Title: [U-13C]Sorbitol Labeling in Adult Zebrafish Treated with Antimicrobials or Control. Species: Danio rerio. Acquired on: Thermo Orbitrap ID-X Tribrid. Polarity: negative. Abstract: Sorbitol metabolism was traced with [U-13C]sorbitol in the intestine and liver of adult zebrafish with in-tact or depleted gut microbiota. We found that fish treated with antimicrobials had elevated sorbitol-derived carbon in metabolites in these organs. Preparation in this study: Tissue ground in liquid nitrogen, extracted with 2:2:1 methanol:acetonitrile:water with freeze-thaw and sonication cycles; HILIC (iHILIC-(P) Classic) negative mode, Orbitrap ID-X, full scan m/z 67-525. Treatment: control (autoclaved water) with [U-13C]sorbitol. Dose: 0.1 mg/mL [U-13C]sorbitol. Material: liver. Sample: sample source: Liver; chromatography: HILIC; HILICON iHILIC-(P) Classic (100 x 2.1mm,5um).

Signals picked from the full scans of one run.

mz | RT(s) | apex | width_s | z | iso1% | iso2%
496.268 | 142 | 5.3e3 | 4 | - | - | -
864.576 | 142 | 4.2e3 | 6 | 1 | 61 | -
155.072 | 142 | 3.9e3 | 4 | - | - | -
295.193 | 142 | 3.5e3 | 4 | - | - | -
145.014 | 142 | 1.5e4 | 5 | - | - | -
147.066 | 142 | 6.8e3 | 8 | - | - | -
192.087 | 142 | 4.3e3 | 5 | - | - | -
200.129 | 143 | 5.4e3 | 5 | - | - | -
157.052 | 143 | 3.5e3 | 5 | - | - | -
182.029 | 143 | 3.2e3 | 4 | - | - | -
114.020 | 143 | 1.1e4 | 5 | - | - | -
242.177 | 143 | 3.6e3 | 4 | - | - | -
82.041 | 143 | 3.3e3 | 6 | - | - | -
145.051 | 144 | 4.0e4 | 6 | 1 | 4 | -
151.040 | 145 | 1.1e4 | 5 | - | - | -
103.041 | 145 | 4.7e3 | 4 | - | - | -
514.285 | 146 | 9.8e4 | 5 | 1 | 21 | 3
129.022 | 146 | 1.7e4 | 7 | - | - | -
129.021 | 146 | 1.2e4 | 7 | - | - | -
141.020 | 146 | 1.1e4 | 24 | - | - | -
129.022 | 146 | 9.1e3 | 10 | - | - | -
155.005 | 146 | 3.6e3 | 16 | - | - | -
172.098 | 148 | 1.2e4 | 6 | - | - | -
158.939 | 148 | 4.0e3 | 22 | - | - | -
193.086 | 148 | 4.2e3 | 10 | - | - | -
308.099 | 148 | 3.4e3 | 6 | - | - | -
147.030 | 149 | 4.1e3 | 5 | - | - | -
125.900 | 150 | 9.7e3 | 14 | - | - | -
151.043 | 150 | 5.0e3 | 20 | - | - | -
117.020 | 150 | 3.3e3 | 5 | - | - | -
99.021 | 150 | 3.1e3 | 4 | - | - | -
114.936 | 151 | 1.1e4 | 6 | - | - | -
127.040 | 151 | 2.2e4 | 5 | - | - | -
99.008 | 152 | 5.2e3 | 4 | - | - | -
120.038 | 152 | 2.6e4 | 12 | - | - | -
134.866 | 152 | 3.4e3 | 24 | - | - | -
124.993 | 153 | 3.4e3 | 7 | - | - | -
127.001 | 155 | 4.2e3 | 25 | - | - | -
115.076 | 156 | 6.1e3 | 8 | - | - | -
114.936 | 157 | 7.5e3 | 3 | - | - | -
96.960 | 157 | 1.2e4 | 4 | - | - | -
112.023 | 158 | 4.8e3 | 6 | - | - | -
186.115 | 162 | 3.6e3 | 8 | - | - | -
129.056 | 163 | 6.3e4 | 8 | - | - | -
71.014 | 163 | 2.5e4 | 4 | - | - | -
103.041 | 163 | 4.6e3 | 4 | - | - | -
151.043 | 163 | 3.8e3 | 2 | - | - | -
71.014 | 166 | 4.2e4 | 7 | - | - | -
99.009 | 166 | 2.7e4 | 12 | - | - | -
101.061 | 166 | 5.5e3 | 4 | - | - | -
118.993 | 169 | 1.3e4 | 63 | - | - | -
166.054 | 169 | 3.3e3 | 61 | - | - | -
228.994 | 169 | 3.2e3 | 4 | - | - | -
120.038 | 170 | 2.4e4 | 12 | - | - | -
186.113 | 170 | 2.3e4 | 7 | 1 | 9 | -
151.043 | 171 | 4.9e3 | 7 | - | - | -
101.024 | 171 | 1.3e4 | 14 | - | - | -
147.030 | 171 | 3.7e3 | 13 | - | - | -
187.024 | 172 | 3.5e3 | 5 | - | - | -
76.970 | 172 | 4.4e3 | 6 | - | - | -
148.906 | 172 | 3.3e3 | 2 | - | - | -
121.030 | 173 | 5.6e4 | 3 | - | - | -
376.307 | 173 | 1.2e4 | 17 | 1 | 18 | -
114.936 | 173 | 9.5e3 | 13 | - | - | -
141.019 | 173 | 8.5e3 | 15 | - | - | -
145.087 | 173 | 8.4e3 | 10 | - | - | -
143.991 | 173 | 7.4e3 | 45 | - | - | -
146.968 | 173 | 3.5e3 | 21 | - | - | -
121.944 | 174 | 3.1e3 | 36 | - | - | -
116.072 | 174 | 9.0e3 | 105 | - | - | -
155.874 | 174 | 4.8e3 | 10 | - | - | -
151.043 | 175 | 4.5e3 | 4 | - | - | -
158.082 | 175 | 3.3e3 | 8 | - | - | -
267.109 | 175 | 9.7e4 | 8 | - | - | -
73.030 | 175 | 5.2e4 | 10 | - | - | -
146.908 | 176 | 2.0e4 | 7 | - | - | -
498.326 | 176 | 5.6e3 | 12 | 1 | 34 | -
102.056 | 176 | 5.3e3 | 25 | - | - | -
78.959 | 176 | 3.5e3 | 47 | - | - | -
286.041 | 177 | 4.9e3 | 32 | - | - | -
106.041 | 177 | 3.7e3 | 4 | - | - | -
129.019 | 177 | 4.9e4 | 8 | - | - | -
99.009 | 177 | 3.6e4 | 18 | - | - | -
148.906 | 177 | 6.2e3 | 5 | - | - | -
268.111 | 177 | 5.1e3 | 10 | - | - | -
180.031 | 177 | 3.9e3 | 3 | - | - | -
110.025 | 177 | 3.3e3 | 5 | - | - | -
174.956 | 177 | 3.1e3 | 13 | - | - | -
155.005 | 178 | 3.1e3 | 21 | - | - | -
78.959 | 178 | 3.3e3 | 6 | - | - | -
173.423 | 178 | 3.1e3 | 13 | - | - | -
83.025 | 180 | 8.0e4 | 4 | 1 | 1 | -
156.991 | 180 | 2.1e4 | 108 | - | - | -
146.969 | 180 | 3.3e3 | 8 | - | - | -
71.014 | 180 | 3.1e3 | 8 | - | - | -
115.040 | 181 | 7.8e4 | 15 | - | - | -
83.025 | 181 | 8.9e4 | 5 | - | - | -
127.003 | 183 | 4.6e3 | 5 | - | - | -
99.020 | 183 | 9.3e3 | 55 | - | - | -
133.992 | 183 | 5.0e3 | 5 | - | - | -
141.020 | 184 | 8.8e3 | 22 | - | - | -
156.998 | 184 | 4.5e3 | 46 | - | - | -
76.970 | 184 | 3.8e3 | 4 | - | - | -
207.087 | 185 | 7.5e3 | 11 | - | - | -
142.998 | 185 | 3.2e3 | 4 | - | - | -
237.091 | 186 | 4.2e3 | 5 | - | - | -
101.061 | 186 | 3.9e3 | 6 | - | - | -
147.030 | 186 | 3.5e3 | 12 | - | - | -
147.066 | 187 | 2.1e4 | 13 | 1 | 6 | -
234.080 | 187 | 1.0e4 | 8 | 1 | 17 | -
121.031 | 187 | 3.1e3 | 17 | - | - | -
99.009 | 188 | 4.0e4 | 10 | - | - | -
142.998 | 188 | 3.7e3 | 8 | - | - | -
116.972 | 188 | 3.4e3 | 48 | - | - | -
177.023 | 189 | 1.9e4 | 7 | 1 | 6 | 6
127.003 | 189 | 4.9e3 | 6 | - | - | -
75.009 | 189 | 3.1e3 | 5 | - | - | -
172.958 | 189 | 4.2e3 | 62 | - | - | -
151.043 | 190 | 4.8e3 | 13 | - | - | -
173.045 | 190 | 3.4e3 | 8 | - | - | -
146.028 | 191 | 1.1e4 | 10 | - | - | -
143.021 | 191 | 3.5e3 | 19 | - | - | -
127.004 | 191 | 3.7e4 | 2 | - | - | -
94.981 | 192 | 6.8e4 | 58 | - | - | -
212.002 | 192 | 3.3e3 | 7 | 1 | 18 | -
98.025 | 192 | 3.2e3 | 7 | - | - | -
99.009 | 193 | 4.0e4 | 3 | - | - | -
111.020 | 193 | 4.2e3 | 6 | - | - | -
88.041 | 194 | 3.1e3 | 8 | - | - | -
98.061 | 194 | 1.5e4 | 10 | 1 | 4 | -
83.014 | 194 | 6.2e3 | 5 | - | - | -
101.025 | 194 | 4.0e3 | 7 | - | - | -
75.009 | 194 | 3.1e3 | 5 | - | - | -
142.051 | 195 | 4.6e4 | 10 | 1 | 5 | -
137.035 | 195 | 4.2e3 | 12 | - | - | -
155.005 | 195 | 3.7e3 | 15 | - | - | -
319.031 | 195 | 3.3e3 | 10 | - | - | -
127.004 | 195 | 9.6e4 | 7 | 1 | 2 | -
142.998 | 195 | 3.5e3 | 3 | - | - | -
337.041 | 196 | 9.3e3 | 8 | - | - | -
83.014 | 197 | 6.3e3 | 10 | - | - | -
76.970 | 197 | 4.4e3 | 5 | - | - | -
141.020 | 197 | 1.0e4 | 9 | - | - | -
155.005 | 197 | 3.6e3 | 10 | - | - | -
147.030 | 197 | 3.1e3 | 4 | - | - | -
115.040 | 198 | 1.1e5 | 2 | - | - | -
266.089 | 198 | 2.0e4 | 9 | 1 | 13 | -
302.066 | 198 | 1.3e4 | 10 | 1 | 10 | 29
329.085 | 199 | 2.6e4 | 10 | - | - | -
134.050 | 199 | 5.4e3 | 7 | - | - | -
101.061 | 199 | 3.6e3 | 5 | - | - | -
87.045 | 200 | 6.0e3 | 8 | - | - | -
161.045 | 202 | 6.5e3 | 22 | - | - | -
135.066 | 202 | 4.3e3 | 10 | - | - | -
197.043 | 203 | 1.2e4 | 10 | - | - | -
151.061 | 203 | 1.0e4 | 9 | - | - | -
147.030 | 203 | 3.5e3 | 7 | - | - | -
114.936 | 203 | 1.0e4 | 7 | - | - | -
115.042 | 203 | 4.1e3 | 10 | - | - | -
134.050 | 204 | 4.2e3 | 10 | - | - | -
195.087 | 204 | 4.6e3 | 11 | - | - | -
208.987 | 204 | 3.3e3 | 4 | - | - | -
94.981 | 205 | 6.4e4 | 12 | - | - | -
136.892 | 205 | 6.7e3 | 21 | - | - | -
142.998 | 205 | 3.7e3 | 5 | - | - | -
112.052 | 206 | 2.4e4 | 82 | - | - | -
87.045 | 206 | 2.1e4 | 8 | - | - | -
99.009 | 206 | 3.8e4 | 14 | - | - | -
175.025 | 206 | 6.7e3 | 5 | - | - | -
83.025 | 209 | 6.4e3 | 9 | - | - | -
142.999 | 209 | 3.6e3 | 5 | - | - | -
110.976 | 209 | 3.4e3 | 5 | - | - | -
277.056 | 210 | 4.8e3 | 10 | - | - | -
105.044 | 210 | 3.1e3 | 11 | - | - | -
173.423 | 210 | 3.1e3 | 10 | - | - | -
125.900 | 211 | 1.0e4 | 24 | - | - | -
138.056 | 211 | 4.3e3 | 8 | - | - | -
104.043 | 212 | 4.6e4 | 11 | 1 | 5 | 3
142.998 | 212 | 4.6e3 | 5 | - | - | -
185.043 | 212 | 5.5e3 | 15 | - | - | -
87.009 | 212 | 5.0e3 | 4 | - | - | -
73.030 | 213 | 6.4e4 | 6 | - | - | -
147.030 | 213 | 4.6e3 | 13 | - | - | -
98.025 | 214 | 3.7e3 | 5 | - | - | -
103.042 | 214 | 3.0e4 | 10 | - | - | -
103.043 | 214 | 7.0e3 | 13 | - | - | -
99.020 | 214 | 3.4e3 | 11 | - | - | -
73.030 | 216 | 7.9e4 | 2 | 1 | 1 | -
141.020 | 217 | 9.2e3 | 19 | - | - | -
210.044 | 217 | 3.2e3 | 10 | - | - | -
73.030 | 218 | 8.2e4 | 16 | - | - | -
98.025 | 218 | 5.7e3 | 14 | - | - | -
99.009 | 218 | 3.6e4 | 3 | - | - | -
75.009 | 218 | 1.2e4 | 13 | - | - | -
114.936 | 218 | 9.1e3 | 5 | - | - | -
103.004 | 218 | 9.1e3 | 8 | - | - | -
147.030 | 218 | 4.7e3 | 7 | - | - | -
144.012 | 219 | 3.6e4 | 10 | - | - | -
172.098 | 219 | 7.3e3 | 8 | 1 | 14 | -
134.895 | 220 | 3.3e4 | 13 | - | - | -
